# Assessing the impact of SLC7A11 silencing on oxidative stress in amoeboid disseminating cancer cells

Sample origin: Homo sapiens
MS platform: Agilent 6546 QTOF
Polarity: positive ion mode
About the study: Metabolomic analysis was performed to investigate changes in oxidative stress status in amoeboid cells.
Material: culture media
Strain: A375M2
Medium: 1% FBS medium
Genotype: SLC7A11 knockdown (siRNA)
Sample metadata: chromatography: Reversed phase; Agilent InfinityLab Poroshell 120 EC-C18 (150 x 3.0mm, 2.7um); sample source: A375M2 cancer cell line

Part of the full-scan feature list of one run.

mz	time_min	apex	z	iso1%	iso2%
473.000	6.43	3.2e4	1	15	-
297.038	6.43	3.0e4	1	13	-
140.001	6.43	3.0e4	-	-	-
121.990	6.43	2.5e4	-	-	-
426.079	6.43	2.3e4	1	21	-
286.021	6.43	1.5e4	-	-	-
214.001	6.43	1.3e4	-	-	-
410.101	6.43	1.2e4	1	28	-
327.065	6.43	1.0e4	1	30	-
124.023	6.43	9.0e3	-	-	-
343.042	6.43	9.0e3	-	-	-
415.063	6.43	8.9e3	-	-	-
169.104	6.43	8.6e3	-	-	-
555.120	6.43	8.1e3	-	-	-
457.022	6.43	7.2e3	1	34	45
727.938	6.43	7.2e3	-	-	-
319.019	6.43	6.3e3	-	-	-
510.947	6.43	6.0e3	-	-	-
568.153	6.43	5.6e3	-	-	-
167.996	6.44	3.2e4	-	-	-
286.174	6.44	1.8e4	-	-	-
365.940	6.44	1.5e4	-	-	-
327.981	6.44	1.4e4	1	20	22
381.905	6.44	1.4e4	-	-	-
423.133	6.44	1.3e4	1	42	22
653.019	6.44	7.8e3	-	-	-
763.168	6.44	6.2e3	-	-	-
563.884	6.44	5.4e3	-	-	-
281.060	6.44	5.4e3	-	-	-
130.056	6.46	3.4e4	-	-	-
668.009	6.46	8.2e3	-	-	-
252.142	6.46	6.9e3	-	-	-
189.050	6.46	6.5e3	-	-	-
102.054	6.48	9.8e3	-	-	-
104.106	6.48	6.7e3	-	-	-
689.992	6.48	6.0e3	-	-	-
705.957	6.49	9.9e3	1	23	-
157.068	6.51	2.3e4	-	-	-
317.089	6.51	1.3e4	-	-	-
311.074	6.51	6.1e3	-	-	-
509.015	6.51	6.1e3	-	-	-
132.053	6.53	5.7e3	-	-	-
566.221	6.54	2.4e4	1	27	-
124.036	6.56	8.0e3	-	-	-
492.045	6.58	1.6e4	1	23	-
220.067	6.58	1.1e4	1	18	-
609.182	6.58	6.7e3	-	-	-
277.090	6.58	6.3e3	-	-	-
587.199	6.59	2.4e4	1	31	8
276.093	6.59	2.3e4	1	23	-
151.047	6.59	6.4e3	-	-	-
683.974	6.61	1.3e4	1	24	-
249.083	6.61	1.3e4	-	-	-
699.941	6.61	9.9e3	-	-	-
668.009	6.61	7.5e3	-	-	-
508.013	6.63	3.4e4	-	-	-
661.994	6.64	2.5e4	-	-	-
523.979	6.64	1.7e4	1	20	-
249.053	6.64	1.6e4	-	-	-
196.916	6.64	6.4e3	-	-	-
278.080	6.64	6.4e3	-	-	-
977.069	6.64	6.1e3	-	-	-
266.079	6.66	1.2e4	-	-	-
112.038	6.66	8.2e3	-	-	-
271.124	6.66	6.4e3	-	-	-
471.057	6.66	6.4e3	-	-	-
128.070	6.68	3.9e4	1	10	-
150.054	6.68	2.4e4	-	-	-
210.103	6.68	2.2e4	-	-	-
182.043	6.68	1.8e4	-	-	-
603.166	6.68	1.3e4	1	32	-
795.093	6.68	1.0e4	1	35	-
588.207	6.68	7.5e3	-	-	-
297.111	6.68	6.4e3	-	-	-
112.049	6.68	6.3e3	-	-	-
465.204	6.68	5.8e3	-	-	-
757.146	6.69	3.6e4	1	31	10
254.112	6.69	2.2e4	-	-	-
779.125	6.69	1.6e4	1	27	16
167.080	6.69	1.4e4	-	-	-
763.160	6.69	1.1e4	-	-	-
955.088	6.69	9.0e3	1	34	-
646.021	6.69	6.3e3	-	-	-
150.076	6.69	6.0e3	-	-	-
971.055	6.69	6.0e3	1	40	-
1066.208	6.69	5.9e3	1	60	-
780.126	6.69	5.7e3	1	46	-
470.055	6.71	1.9e4	-	-	-
108.043	6.71	1.5e4	-	-	-
213.085	6.71	1.3e4	-	-	-
136.038	6.71	1.3e4	-	-	-
852.297	6.71	1.3e4	1	42	-
250.102	6.71	1.1e4	1	29	-
139.085	6.71	1.1e4	-	-	-
122.059	6.71	1.0e4	-	-	-
153.081	6.71	1.0e4	-	-	-
472.044	6.71	1.0e4	-	-	-
933.108	6.71	9.1e3	1	29	-
244.128	6.71	7.5e3	-	-	-
741.168	6.71	7.4e3	1	31	38
